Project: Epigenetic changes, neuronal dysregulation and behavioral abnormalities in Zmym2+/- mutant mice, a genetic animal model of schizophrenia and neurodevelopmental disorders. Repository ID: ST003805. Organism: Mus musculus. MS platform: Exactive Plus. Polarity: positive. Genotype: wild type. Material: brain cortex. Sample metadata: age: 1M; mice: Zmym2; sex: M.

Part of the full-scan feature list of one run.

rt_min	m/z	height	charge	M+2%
9.82	372.347	1.9e5	1	-
9.82	926.660	1.3e5	-	-
9.82	839.702	1.2e5	-	-
9.82	890.665	1.1e5	1	-
9.82	475.800	1.0e5	2	-
9.82	398.326	7.8e4	-	-
9.82	552.428	7.4e4	-	-
9.82	668.509	7.2e4	-	-
9.82	598.504	7.0e4	-	-
9.82	867.650	3.8e5	1	-
9.82	646.577	3.6e5	1	-
9.82	929.636	1.7e5	-	-
9.82	624.591	9.1e4	-	-
9.82	829.615	8.8e4	-	-
9.82	441.357	8.7e4	-	-
9.83	980.633	1.9e5	1	-
9.83	660.592	1.8e5	1	-
9.83	984.667	1.7e5	1	-
9.83	934.627	1.7e5	-	-
9.83	782.569	1.3e5	-	-
9.83	607.566	1.3e5	-	-
9.83	867.142	1.2e5	-	-
9.83	365.305	1.2e5	-	-
9.83	881.603	1.1e5	-	-
9.83	343.284	8.9e4	-	-
9.83	427.342	8.4e4	-	-
9.83	847.663	5.7e5	1	12
9.83	746.607	2.3e5	-	-
9.83	706.683	2.1e5	-	-
9.83	651.638	1.8e5	-	-
9.83	258.206	1.2e5	-	-
9.83	361.274	1.1e5	-	-
9.83	638.608	8.9e4	-	-
9.83	886.746	8.8e4	-	-
9.83	626.462	7.4e4	-	-
9.84	629.549	9.9e4	-	-
9.84	469.389	8.3e4	-	-
9.84	269.211	7.4e4	-	-
9.85	996.597	1.5e5	-	-
9.85	428.373	1.5e5	-	-
9.85	770.606	8.4e4	-	-
9.85	783.572	8.0e4	-	-
9.85	908.650	4.0e5	1	21
9.85	930.635	1.2e5	-	-
9.85	946.595	1.0e5	-	-
9.85	707.685	1.0e5	-	-
9.85	747.611	9.1e4	-	-
9.86	631.567	1.0e5	-	-
9.86	500.431	8.5e4	-	-
9.86	826.670	7.9e4	1	-
9.86	817.705	1.1e5	-	-
9.87	774.637	4.0e5	1	-
9.87	754.573	1.3e5	1	-
9.87	876.690	6.5e5	1	18
9.87	854.711	3.6e5	1	-
9.87	656.583	1.2e5	1	-
9.87	662.608	7.6e4	-	-
9.87	825.622	7.5e4	-	-
9.87	666.604	6.5e5	1	-
9.87	653.549	1.0e5	1	-
9.88	673.566	7.0e4	-	-
9.88	671.559	6.2e5	-	-
9.88	680.619	3.0e5	1	-
9.88	800.697	2.2e5	-	-
9.88	798.638	7.4e4	-	-
9.89	822.680	4.3e5	1	-
9.89	847.682	7.1e4	-	-
9.89	624.629	8.7e4	-	-
9.89	668.610	7.7e4	-	-
9.90	672.563	2.7e5	-	-
9.90	870.687	8.6e4	-	-
9.90	667.528	7.3e4	-	-
9.91	830.606	1.5e5	1	42
9.91	868.679	5.4e5	1	-
9.92	795.633	7.8e5	1	15
9.92	810.633	3.1e5	1	-
9.93	892.681	5.4e5	1	19
9.93	827.701	1.2e5	-	-
9.93	830.664	8.0e5	-	-
9.93	790.677	4.0e5	1	18
9.93	802.570	1.4e5	1	-
9.94	800.654	4.1e5	-	-
9.94	780.588	6.7e5	1	-
9.94	796.553	1.0e5	1	-
9.94	804.694	9.4e4	-	-
9.95	802.666	7.9e5	1	-
9.95	864.539	1.2e5	-	-
9.95	914.658	8.3e4	1	-
9.95	902.667	7.6e4	1	-
9.95	793.557	7.0e4	-	-
9.95	831.667	4.4e5	-	-
9.95	896.650	3.5e5	1	24
9.95	842.557	1.8e5	-	-
9.95	804.625	1.5e5	2	-
9.95	797.697	1.5e5	-	-
9.95	871.751	1.2e5	1	-
9.95	964.637	8.1e4	-	-
9.95	650.645	4.3e5	1	12
9.95	632.634	2.9e5	1	-
9.95	851.653	1.4e5	-	-
